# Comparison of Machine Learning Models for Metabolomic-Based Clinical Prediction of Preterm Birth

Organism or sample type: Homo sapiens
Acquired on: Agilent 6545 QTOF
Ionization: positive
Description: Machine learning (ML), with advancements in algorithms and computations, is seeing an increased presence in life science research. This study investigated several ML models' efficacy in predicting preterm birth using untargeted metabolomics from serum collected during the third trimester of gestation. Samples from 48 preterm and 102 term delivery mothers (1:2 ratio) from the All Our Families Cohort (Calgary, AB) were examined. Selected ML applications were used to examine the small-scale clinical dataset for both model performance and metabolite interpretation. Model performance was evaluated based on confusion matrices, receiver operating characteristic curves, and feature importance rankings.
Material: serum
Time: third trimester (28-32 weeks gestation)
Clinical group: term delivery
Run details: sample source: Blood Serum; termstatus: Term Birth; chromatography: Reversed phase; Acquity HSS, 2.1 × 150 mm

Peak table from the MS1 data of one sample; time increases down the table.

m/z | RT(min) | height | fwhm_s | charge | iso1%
303.031 | 1.23 | 5.7e2 | 3 | - | -
172.169 | 1.23 | 5.6e2 | 4 | - | -
252.987 | 1.23 | 5.6e2 | 5 | - | -
191.021 | 1.23 | 5.6e2 | 4 | - | -
185.165 | 1.23 | 5.4e2 | 3 | - | -
287.195 | 1.23 | 5.2e2 | 4 | - | -
130.526 | 1.23 | 5.0e2 | 5 | - | -
314.120 | 1.23 | 5.0e2 | 6 | - | -
85.510 | 1.23 | 4.9e2 | 6 | - | -
226.045 | 1.23 | 4.7e2 | 3 | - | -
168.063 | 1.23 | 4.6e2 | 10 | - | -
225.159 | 1.23 | 4.5e2 | 2 | - | -
226.068 | 1.23 | 4.4e2 | 4 | - | -
297.013 | 1.23 | 4.4e2 | 3 | - | -
237.002 | 1.23 | 4.2e2 | 5 | - | -
175.114 | 1.23 | 4.0e2 | 3 | - | -
139.075 | 1.23 | 4.0e2 | 2 | - | -
204.124 | 1.23 | 4.0e2 | 8 | - | -
170.117 | 1.23 | 4.0e2 | 2 | - | -
214.107 | 1.23 | 3.9e2 | 2 | - | -
379.710 | 1.23 | 3.9e2 | 3 | - | -
200.128 | 1.23 | 3.6e2 | 3 | - | -
224.127 | 1.23 | 3.6e2 | 5 | - | -
216.123 | 1.23 | 3.5e2 | 2 | - | -
258.132 | 1.23 | 3.4e2 | 3 | - | -
91.018 | 1.23 | 3.2e2 | 2 | - | -
254.101 | 1.23 | 3.1e2 | 3 | - | -
126.053 | 1.23 | 2.9e2 | 1 | - | -
108.080 | 1.23 | 2.8e2 | 2 | - | -
234.133 | 1.23 | 2.5e2 | 2 | - | -
128.070 | 1.23 | 7.0e2 | 4 | - | -
225.122 | 1.23 | 5.4e2 | 4 | - | -
185.984 | 1.23 | 5.3e2 | 7 | - | -
277.059 | 1.23 | 4.1e2 | 2 | - | -
380.253 | 1.23 | 3.5e2 | 2 | - | -
269.112 | 1.23 | 3.5e2 | 3 | - | -
288.105 | 1.23 | 3.1e2 | 3 | - | -
176.030 | 1.24 | 9.5e2 | 7 | - | -
275.109 | 1.24 | 8.1e2 | 6 | - | -
100.075 | 1.24 | 5.8e2 | 7 | - | -
174.014 | 1.24 | 5.0e2 | 4 | - | -
122.097 | 1.24 | 4.5e2 | 6 | - | -
232.026 | 1.24 | 4.5e2 | 4 | - | -
227.011 | 1.24 | 3.6e2 | 6 | - | -
214.002 | 1.24 | 3.2e2 | 3 | - | -
394.073 | 1.24 | 2.9e2 | 2 | - | -
128.986 | 1.24 | 6.6e2 | 7 | - | -
471.230 | 1.24 | 4.3e2 | 5 | - | -
152.002 | 1.24 | 3.4e2 | 2 | - | -
210.074 | 1.24 | 2.8e2 | 6 | - | -
154.123 | 1.24 | 2.7e2 | 2 | - | -
107.523 | 1.25 | 3.3e2 | 2 | - | -
175.048 | 1.25 | 8.6e2 | 7 | - | -
247.015 | 1.25 | 4.4e2 | 4 | - | -
178.122 | 1.25 | 3.8e2 | 6 | - | -
258.094 | 1.25 | 3.4e2 | 3 | - | -
353.012 | 1.25 | 3.1e2 | 5 | - | -
199.058 | 1.26 | 1.0e3 | 8 | - | -
243.083 | 1.26 | 5.8e2 | 8 | - | -
273.094 | 1.26 | 3.7e2 | 8 | - | -
259.079 | 1.26 | 3.4e2 | 5 | - | -
201.073 | 1.26 | 9.5e2 | 8 | - | -
163.047 | 1.27 | 3.7e2 | 4 | - | -
293.147 | 1.28 | 5.4e2 | 6 | - | -
69.993 | 1.28 | 3.5e2 | 2 | - | -
215.089 | 1.29 | 5.9e2 | 9 | - | -
290.091 | 1.29 | 4.2e2 | 8 | - | -
196.973 | 1.30 | 3.4e2 | 5 | - | -
154.030 | 1.30 | 6.8e2 | 4 | - | -
100.112 | 1.30 | 3.4e2 | 3 | - | -
249.028 | 1.30 | 2.8e2 | 3 | - | -
127.072 | 1.31 | 3.6e2 | 7 | - | -
111.968 | 1.31 | 3.5e2 | 3 | - | -
107.966 | 1.32 | 3.0e2 | 2 | - | -
235.048 | 1.33 | 3.6e2 | 8 | - | -
238.013 | 1.34 | 3.0e2 | 7 | - | -
149.019 | 1.34 | 1.1e3 | 5 | - | -
89.939 | 1.35 | 2.6e2 | 3 | - | -
131.929 | 1.35 | 4.7e2 | 17 | - | -
112.530 | 1.36 | 3.8e2 | 13 | - | -
111.968 | 1.36 | 3.3e2 | 3 | - | -
69.994 | 1.36 | 4.1e2 | 4 | - | -
106.004 | 1.37 | 2.9e2 | 3 | - | -
86.060 | 1.37 | 8.8e2 | 5 | - | -
160.957 | 1.38 | 7.5e2 | 61 | - | -
175.060 | 1.39 | 4.4e2 | 9 | - | -
88.509 | 1.39 | 5.2e2 | 77 | - | -
286.044 | 1.39 | 3.1e2 | 9 | - | -
269.054 | 1.40 | 9.7e2 | 18 | - | -
191.972 | 1.40 | 9.0e2 | 24 | - | -
112.956 | 1.40 | 4.8e2 | 38 | - | -
151.096 | 1.40 | 3.6e2 | 9 | - | -
185.079 | 1.41 | 1.2e3 | 8 | - | -
235.000 | 1.41 | 3.7e2 | 7 | - | -
140.951 | 1.41 | 2.8e2 | 4 | - | -
85.498 | 1.42 | 4.1e2 | 18 | - | -
156.965 | 1.42 | 3.4e2 | 6 | - | -
244.994 | 1.43 | 7.9e2 | 11 | - | -
115.960 | 1.43 | 4.1e2 | 72 | - | -
128.070 | 1.44 | 6.6e2 | 6 | - | -
99.986 | 1.44 | 3.1e2 | 2 | - | -
178.010 | 1.44 | 4.9e2 | 27 | - | -
69.495 | 1.44 | 4.1e2 | 27 | - | -
109.075 | 1.44 | 3.8e2 | 4 | - | -
103.023 | 1.44 | 3.2e2 | 3 | - | -
90.008 | 1.45 | 9.1e2 | 73 | - | -
193.975 | 1.45 | 4.7e2 | 9 | - | -
163.018 | 1.46 | 2.5e2 | 5 | - | -
174.082 | 1.46 | 8.0e2 | 16 | - | -
98.984 | 1.46 | 3.4e2 | 15 | - | -
172.097 | 1.47 | 7.0e2 | 8 | - | -
87.924 | 1.49 | 5.6e2 | 93 | - | -
129.958 | 1.49 | 2.6e2 | 3 | - | -
130.966 | 1.49 | 5.6e2 | 72 | - | -
139.963 | 1.50 | 5.2e2 | 79 | - | -
89.940 | 1.51 | 4.1e2 | 12 | - | -
97.969 | 1.51 | 1.1e3 | 82 | - | -
134.118 | 1.52 | 4.4e2 | 10 | - | -
959.960 | 1.52 | 2.5e2 | 4 | - | -
156.966 | 1.54 | 2.7e2 | 4 | - | -
181.026 | 1.55 | 6.8e2 | 4 | - | -
73.945 | 1.55 | 2.6e2 | 3 | - | -
235.048 | 1.56 | 3.5e2 | 6 | - | -
159.964 | 1.56 | 2.9e2 | 3 | - | -
149.019 | 1.57 | 5.6e2 | 5 | - | -
140.952 | 1.57 | 3.3e2 | 4 | - | -
202.180 | 1.57 | 4.7e2 | 5 | - | -
103.955 | 1.57 | 3.9e2 | 25 | - | -
168.063 | 1.58 | 5.9e2 | 11 | - | -
105.935 | 1.58 | 3.3e2 | 21 | - | -
198.989 | 1.61 | 5.0e2 | 47 | - | -
88.076 | 1.61 | 2.8e2 | 3 | - | -
943.988 | 1.62 | 4.7e2 | 108 | - | -
98.984 | 1.62 | 2.8e2 | 4 | - | -
153.065 | 1.65 | 3.4e2 | 4 | - | -
144.982 | 1.66 | 8.8e2 | 27 | - | -
155.068 | 1.67 | 7.7e2 | 6 | - | -
69.994 | 1.67 | 4.4e2 | 65 | - | -
246.103 | 1.68 | 6.1e2 | 10 | - | -
959.963 | 1.68 | 2.6e2 | 3 | - | -
140.951 | 1.70 | 3.5e2 | 7 | - | -
210.074 | 1.71 | 3.7e2 | 3 | - | -
196.095 | 1.71 | 3.9e2 | 8 | - | -
169.058 | 1.72 | 4.0e2 | 3 | - | -
141.071 | 1.72 | 2.9e2 | 2 | - | -
159.963 | 1.72 | 2.4e2 | 2 | - | -
231.084 | 1.72 | 9.0e2 | 7 | - | -
124.991 | 1.72 | 6.7e2 | 4 | - | -
259.078 | 1.72 | 3.2e2 | 3 | - | -
189.007 | 1.73 | 7.6e2 | 4 | - | -
96.960 | 1.73 | 7.3e2 | 165 | - | -
156.966 | 1.73 | 3.0e2 | 5 | - | -
143.067 | 1.74 | 9.0e2 | 6 | - | -
91.504 | 1.74 | 4.6e2 | 72 | - | -
105.935 | 1.74 | 3.0e2 | 9 | - | -
235.034 | 1.74 | 8.5e2 | 6 | - | -
111.968 | 1.75 | 2.6e2 | 4 | - | -
152.069 | 1.76 | 3.9e2 | 6 | - | -
119.090 | 1.78 | 3.8e2 | 3 | - | -
187.058 | 1.78 | 3.1e2 | 3 | - | -
194.117 | 1.78 | 3.1e2 | 3 | - | -
147.052 | 1.81 | 3.4e2 | 2 | - | -
157.047 | 1.81 | 3.0e2 | 3 | - | -
116.016 | 1.83 | 4.7e2 | 4 | - | -
171.019 | 1.84 | 8.3e2 | 5 | - | -
182.078 | 1.84 | 3.6e2 | 5 | - | -
173.030 | 1.84 | 3.0e2 | 3 | - | -
204.123 | 1.85 | 5.1e2 | 7 | - | -
146.980 | 1.85 | 4.4e2 | 29 | - | -
149.038 | 1.85 | 3.1e2 | 3 | - | -
69.495 | 1.87 | 4.5e2 | 13 | - | -
105.935 | 1.87 | 3.4e2 | 3 | - | -
269.053 | 1.87 | 3.2e2 | 6 | - | -
88.952 | 1.87 | 3.1e2 | 4 | - | -
100.076 | 1.88 | 6.2e2 | 12 | - | -
119.090 | 1.88 | 3.1e2 | 8 | - | -
145.035 | 1.89 | 6.5e2 | 149 | - | -
106.004 | 1.89 | 5.1e2 | 78 | - | -
113.523 | 1.89 | 6.4e2 | 5 | - | -
90.091 | 1.89 | 5.1e2 | 14 | - | -
162.058 | 1.89 | 3.3e2 | 2 | - | -
220.935 | 1.89 | 3.2e2 | 5 | - | -
151.036 | 1.91 | 2.5e2 | 4 | - | -
183.063 | 1.92 | 3.4e2 | 1 | - | -
147.003 | 1.93 | 9.5e2 | 4 | - | -
201.074 | 1.93 | 2.8e2 | 2 | - | -
144.048 | 1.95 | 6.6e2 | 6 | - | -
240.084 | 1.95 | 2.7e2 | 2 | - | -
199.058 | 1.96 | 7.1e2 | 7 | - | -
294.154 | 1.96 | 2.7e2 | 1 | - | -
372.066 | 1.98 | 6.0e2 | 8 | - | -
112.991 | 1.98 | 3.0e2 | 4 | - | -
345.128 | 1.99 | 7.3e2 | 7 | - | -
137.019 | 1.99 | 3.6e2 | 2 | - | -
328.102 | 1.99 | 9.3e2 | 8 | - | -
110.059 | 1.99 | 4.3e2 | 5 | - | -
382.021 | 1.99 | 3.2e2 | 3 | - | -
351.087 | 2.00 | 7.7e2 | 6 | - | -
366.048 | 2.00 | 3.7e2 | 5 | - | -
88.952 | 2.01 | 3.1e2 | 5 | - | -
112.956 | 2.02 | 3.4e2 | 25 | - | -
140.951 | 2.02 | 2.8e2 | 4 | - | -
67.996 | 2.03 | 3.1e2 | 7 | - | -
215.089 | 2.03 | 2.9e2 | 2 | - | -
156.965 | 2.04 | 2.6e2 | 3 | - | -
187.094 | 2.05 | 1.1e3 | 6 | - | -
189.043 | 2.05 | 8.0e2 | 4 | - | -
112.990 | 2.07 | 3.2e2 | 7 | - | -
227.053 | 2.08 | 3.6e2 | 3 | - | -
137.019 | 2.08 | 2.9e2 | 4 | - | -
107.966 | 2.09 | 4.1e2 | 60 | - | -
110.008 | 2.09 | 5.9e2 | 129 | - | -
186.074 | 2.11 | 3.5e2 | 2 | - | -
101.060 | 2.11 | 3.0e2 | 3 | - | -
140.951 | 2.11 | 2.4e2 | 5 | - | -
163.034 | 2.12 | 3.7e2 | 3 | - | -
156.965 | 2.14 | 2.9e2 | 5 | - | -
155.001 | 2.18 | 9.3e2 | 4 | - | -
157.047 | 2.19 | 9.1e2 | 4 | - | -
99.044 | 2.19 | 3.4e2 | 4 | - | -
100.076 | 2.19 | 3.3e2 | 6 | - | -
98.518 | 2.19 | 3.3e2 | 3 | - | -
88.952 | 2.19 | 2.9e2 | 10 | - | -
139.036 | 2.20 | 3.4e2 | 3 | - | -
137.019 | 2.20 | 3.2e2 | 3 | - | -
67.996 | 2.21 | 3.6e2 | 8 | - | -
104.008 | 2.23 | 7.2e2 | 111 | - | -
173.031 | 2.24 | 2.8e2 | 5 | - | -
100.076 | 2.24 | 2.7e2 | 2 | - | -
138.091 | 2.24 | 7.5e2 | 8 | - | -
188.919 | 2.25 | 2.8e2 | 3 | - | -
137.019 | 2.26 | 3.2e2 | 4 | - | -
69.495 | 2.28 | 3.7e2 | 19 | - | -
959.962 | 2.29 | 3.3e2 | 3 | - | -
220.934 | 2.29 | 4.1e2 | 12 | - | -
198.989 | 2.29 | 3.0e2 | 3 | - | -
130.086 | 2.30 | 5.1e2 | 5 | - | -
144.986 | 2.30 | 3.2e2 | 3 | - | -
164.032 | 2.31 | 5.5e2 | 4 | - | -
130.007 | 2.31 | 2.9e2 | 2 | - | -
88.952 | 2.32 | 3.0e2 | 7 | - | -
225.123 | 2.32 | 2.9e2 | 3 | - | -
171.063 | 2.33 | 6.8e2 | 7 | - | -
172.097 | 2.34 | 3.2e2 | 3 | - | -
243.083 | 2.34 | 4.4e2 | 7 | - | -
67.996 | 2.34 | 3.3e2 | 5 | - | -
202.144 | 2.35 | 3.2e2 | 4 | - | -
959.962 | 2.35 | 3.3e2 | 5 | - | -
152.946 | 2.35 | 2.9e2 | 3 | - | -
227.186 | 2.36 | 7.4e2 | 5 | - | -
224.089 | 2.36 | 3.7e2 | 3 | - | -
136.075 | 2.36 | 3.2e2 | 3 | - | -
185.079 | 2.37 | 4.7e2 | 19 | - | -
105.935 | 2.38 | 3.1e2 | 5 | - | -
209.092 | 2.39 | 8.9e2 | 5 | - | -
195.082 | 2.39 | 8.4e2 | 16 | - | -
201.073 | 2.39 | 4.1e2 | 4 | - | -
188.098 | 2.39 | 4.5e2 | 4 | - | -
130.086 | 2.40 | 7.6e2 | 4 | - | -
234.133 | 2.40 | 6.1e2 | 9 | - | -
167.013 | 2.40 | 5.9e2 | 127 | - | -
163.034 | 2.40 | 5.2e2 | 5 | - | -
152.069 | 2.40 | 5.0e2 | 5 | - | -
100.112 | 2.40 | 4.0e2 | 3 | - | -
111.091 | 2.41 | 4.8e2 | 4 | - | -
69.494 | 2.41 | 3.0e2 | 5 | - | -
328.138 | 2.42 | 3.7e2 | 3 | - | -
168.063 | 2.42 | 3.6e2 | 3 | - | -
156.966 | 2.42 | 2.5e2 | 3 | - | -
214.917 | 2.44 | 5.9e2 | 158 | - | -
112.956 | 2.44 | 3.4e2 | 7 | - | -
169.047 | 2.45 | 8.6e2 | 5 | - | -
250.038 | 2.45 | 5.9e2 | 5 | - | -
149.059 | 2.46 | 1.0e3 | 5 | - | -
188.068 | 2.46 | 7.1e2 | 5 | - | -
102.046 | 2.46 | 2.6e2 | 3 | - | -
77.039 | 2.46 | 6.0e2 | 6 | - | -
105.935 | 2.46 | 3.1e2 | 6 | - | -
91.054 | 2.47 | 6.9e2 | 5 | - | -
230.889 | 2.47 | 3.0e2 | 5 | - | -
323.157 | 2.47 | 6.3e2 | 7 | - | -
93.070 | 2.47 | 3.9e2 | 3 | - | -
183.063 | 2.49 | 6.9e2 | 4 | - | -
173.031 | 2.49 | 3.3e2 | 2 | - | -
112.956 | 2.50 | 3.6e2 | 13 | - | -
271.074 | 2.50 | 1.0e3 | 7 | - | -
229.068 | 2.50 | 4.5e2 | 9 | - | -
217.104 | 2.50 | 3.0e2 | 5 | - | -
161.019 | 2.55 | 3.4e2 | 5 | - | -
189.043 | 2.55 | 7.5e2 | 4 | - | -
262.083 | 2.55 | 2.6e2 | 3 | - | -
224.089 | 2.56 | 4.8e2 | 4 | - | -
240.101 | 2.56 | 4.4e2 | 3 | - | -
92.536 | 2.56 | 4.0e2 | 3 | - | -
107.966 | 2.56 | 3.4e2 | 6 | - | -
99.986 | 2.56 | 2.6e2 | 8 | - | -
199.058 | 2.57 | 7.2e2 | 4 | - | -
184.028 | 2.60 | 4.9e2 | 5 | - | -
90.028 | 2.60 | 4.3e2 | 4 | - | -
288.921 | 2.60 | 2.4e2 | 3 | - | -
67.996 | 2.61 | 3.6e2 | 5 | - | -
144.990 | 2.61 | 2.7e2 | 2 | - | -
203.053 | 2.61 | 7.3e2 | 4 | - | -
230.890 | 2.61 | 2.4e2 | 4 | - | -
90.091 | 2.62 | 9.7e2 | 8 | - | -
114.091 | 2.62 | 5.2e2 | 7 | - | -
173.080 | 2.63 | 4.1e2 | 7 | - | -
159.964 | 2.64 | 2.8e2 | 4 | - | -
134.118 | 2.65 | 3.8e2 | 18 | - | -
285.177 | 2.65 | 3.7e2 | 4 | - | -
125.071 | 2.65 | 3.1e2 | 3 | - | -
173.030 | 2.65 | 2.3e2 | 5 | - | -
115.960 | 2.67 | 3.5e2 | 37 | - | -
170.081 | 2.68 | 5.0e2 | 4 | - | -
186.074 | 2.68 | 3.3e2 | 2 | - | -
69.495 | 2.69 | 3.6e2 | 16 | - | -
187.094 | 2.69 | 3.4e2 | 6 | - | -
959.962 | 2.69 | 2.5e2 | 3 | - | -
261.121 | 2.71 | 3.8e2 | 12 | - | -
224.127 | 2.71 | 3.2e2 | 3 | - | -
334.173 | 2.72 | 4.3e2 | 5 | - | -
307.162 | 2.73 | 4.0e2 | 2 | - | -
99.986 | 2.73 | 2.9e2 | 3 | - | -
205.045 | 2.74 | 5.4e2 | 4 | - | -
321.141 | 2.75 | 6.2e2 | 5 | - | -
299.160 | 2.76 | 4.8e2 | 5 | - | -
320.158 | 2.76 | 3.5e2 | 4 | - | -
224.127 | 2.77 | 3.9e2 | 5 | - | -
164.068 | 2.78 | 4.1e2 | 6 | - | -
112.955 | 2.78 | 2.8e2 | 4 | - | -
202.144 | 2.79 | 1.1e3 | 4 | - | -
100.112 | 2.79 | 3.4e2 | 4 | - | -
194.117 | 2.79 | 4.6e2 | 31 | - | -
220.934 | 2.79 | 4.1e2 | 28 | - | -
185.079 | 2.81 | 5.4e2 | 8 | - | -
240.083 | 2.81 | 3.0e2 | 3 | - | -
261.121 | 2.81 | 2.6e2 | 3 | - | -
224.090 | 2.81 | 3.2e2 | 4 | - | -
229.069 | 2.82 | 9.3e2 | 5 | - | -
244.154 | 2.82 | 4.2e2 | 3 | - | -
207.087 | 2.82 | 3.7e2 | 4 | - | -
156.965 | 2.83 | 2.7e2 | 5 | - | -
147.052 | 2.84 | 5.6e2 | 4 | - | -
215.089 | 2.84 | 4.0e2 | 3 | - | -
171.063 | 2.85 | 8.1e2 | 5 | - | -
211.093 | 2.85 | 4.0e2 | 3 | - | -
167.068 | 2.87 | 8.2e2 | 4 | - | -
192.979 | 2.87 | 3.0e2 | 4 | - | -
302.147 | 2.88 | 4.2e2 | 3 | - | -
87.924 | 2.88 | 4.1e2 | 9 | - | -
134.118 | 2.89 | 3.0e2 | 4 | - | -
102.091 | 2.90 | 8.2e2 | 4 | - | -
194.078 | 2.90 | 3.6e2 | 2 | - | -
199.094 | 2.90 | 5.6e2 | 9 | - | -
209.078 | 2.90 | 4.2e2 | 3 | - | -
173.031 | 2.90 | 3.5e2 | 3 | - | -
122.097 | 2.90 | 3.4e2 | 19 | - | -
194.935 | 2.90 | 2.5e2 | 1 | - | -
279.074 | 2.91 | 4.2e2 | 3 | - | -
69.495 | 2.91 | 3.4e2 | 7 | - | -
261.121 | 2.92 | 3.3e2 | 3 | - | -
164.068 | 2.92 | 9.0e2 | 3 | - | -
243.083 | 2.92 | 7.8e2 | 6 | - | -
69.994 | 2.92 | 4.1e2 | 44 | - | -
117.038 | 2.92 | 3.7e2 | 2 | - | -
219.054 | 2.93 | 5.7e2 | 5 | - | -
173.078 | 2.93 | 2.8e2 | 2 | - | -
125.107 | 2.94 | 5.7e2 | 5 | - | -
88.952 | 2.95 | 3.0e2 | 4 | - | -
99.987 | 2.95 | 2.9e2 | 2 | - | -
183.063 | 2.95 | 5.4e2 | 4 | - | -
159.963 | 2.95 | 2.3e2 | 3 | - | -
273.094 | 2.96 | 4.4e2 | 4 | - | -
206.139 | 2.96 | 3.9e2 | 3 | - | -
112.956 | 2.96 | 3.5e2 | 7 | - | -
437.311 | 2.96 | 3.5e2 | 2 | - | -
178.122 | 2.97 | 5.6e2 | 28 | - | -
231.084 | 2.97 | 6.8e2 | 3 | - | -
198.534 | 2.98 | 4.2e2 | 3 | - | -
182.081 | 2.98 | 1.0e3 | 4 | - | -
380.094 | 2.98 | 9.5e2 | 4 | - | -
245.099 | 2.98 | 7.3e2 | 4 | - | -
305.119 | 2.99 | 3.9e2 | 3 | - | -
185.042 | 2.99 | 8.0e2 | 3 | - | -
226.104 | 3.01 | 6.1e2 | 6 | - | -
173.078 | 3.01 | 2.7e2 | 3 | - | -
147.031 | 3.02 | 1.2e3 | 224 | - | -
231.121 | 3.02 | 3.6e2 | 2 | - | -
268.115 | 3.04 | 1.2e3 | 4 | - | -
257.099 | 3.04 | 4.5e2 | 11 | - | -
69.495 | 3.04 | 3.1e2 | 5 | - | -
151.039 | 3.04 | 7.8e2 | 3 | - | -
271.041 | 3.04 | 6.6e2 | 3 | - | -
431.225 | 3.05 | 1.0e3 | 3 | - | -
87.924 | 3.05 | 3.4e2 | 10 | - | -
185.079 | 3.05 | 4.1e2 | 5 | - | -
176.074 | 3.05 | 3.7e2 | 3 | - | -
171.099 | 3.06 | 1.1e3 | 4 | - | -
229.068 | 3.06 | 1.1e3 | 3 | - | -
167.067 | 3.06 | 6.4e2 | 4 | - | -
